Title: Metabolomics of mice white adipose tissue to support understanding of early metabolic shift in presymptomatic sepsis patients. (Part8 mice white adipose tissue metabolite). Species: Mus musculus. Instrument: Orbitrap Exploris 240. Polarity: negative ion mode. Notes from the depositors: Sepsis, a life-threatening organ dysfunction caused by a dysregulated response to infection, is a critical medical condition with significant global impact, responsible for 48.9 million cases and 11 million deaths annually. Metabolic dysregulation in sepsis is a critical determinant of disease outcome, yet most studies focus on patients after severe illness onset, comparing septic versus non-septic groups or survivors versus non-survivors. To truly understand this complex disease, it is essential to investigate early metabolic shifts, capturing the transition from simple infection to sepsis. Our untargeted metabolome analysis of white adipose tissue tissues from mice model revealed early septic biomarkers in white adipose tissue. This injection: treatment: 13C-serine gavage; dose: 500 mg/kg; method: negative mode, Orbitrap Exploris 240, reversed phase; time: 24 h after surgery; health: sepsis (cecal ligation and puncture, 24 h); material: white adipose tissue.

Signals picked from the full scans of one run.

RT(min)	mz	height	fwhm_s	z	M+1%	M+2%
6.86	328.995	7.8e4	3	-	-	-
6.86	302.914	3.2e4	3	-	-	-
6.87	360.196	1.6e5	3	-	-	-
6.87	474.190	9.0e4	3	-	-	-
6.87	591.792	5.9e4	2	-	-	-
6.90	357.214	1.5e5	3	-	-	-
6.90	704.370	9.5e4	3	-	-	-
6.90	362.208	9.0e4	3	-	-	-
6.90	347.135	3.5e4	3	-	-	-
6.91	243.135	1.4e5	3	-	-	-
6.91	279.112	6.8e4	3	-	-	-
6.91	198.113	6.8e4	3	-	-	-
6.91	306.131	4.3e4	3	-	-	-
6.92	516.286	1.2e5	3	-	-	-
6.92	131.071	8.1e4	5	-	-	-
6.92	334.880	7.7e4	44	-	-	-
6.93	311.140	7.8e4	3	-	-	-
6.93	484.168	5.7e4	3	-	-	-
6.94	456.233	1.9e5	3	-	-	-
6.94	411.189	1.5e5	3	-	-	-
6.94	249.023	7.8e4	3	-	-	-
6.94	416.180	7.2e4	3	-	-	-
6.94	378.217	4.8e4	6	-	-	-
6.94	386.167	4.5e4	3	-	-	-
6.94	371.230	4.0e4	5	-	-	-
6.95	203.906	1.4e5	70	-	-	-
6.95	330.204	1.0e5	5	-	-	-
6.95	274.166	9.7e4	3	-	-	-
6.95	428.202	5.1e4	6	-	-	-
6.95	358.198	4.4e4	7	-	-	-
6.95	406.199	4.1e4	3	-	-	-
6.95	406.235	4.1e4	3	-	-	-
6.95	94.917	3.8e4	9	-	-	-
6.96	333.178	1.2e5	3	-	-	-
6.96	159.916	1.1e5	48	-	-	-
6.96	92.920	1.0e5	67	-	-	-
6.96	401.240	7.1e4	3	-	-	-
6.96	306.159	6.7e4	3	-	-	-
6.96	270.182	5.3e4	3	-	-	-
6.96	112.988	5.2e4	5	-	-	-
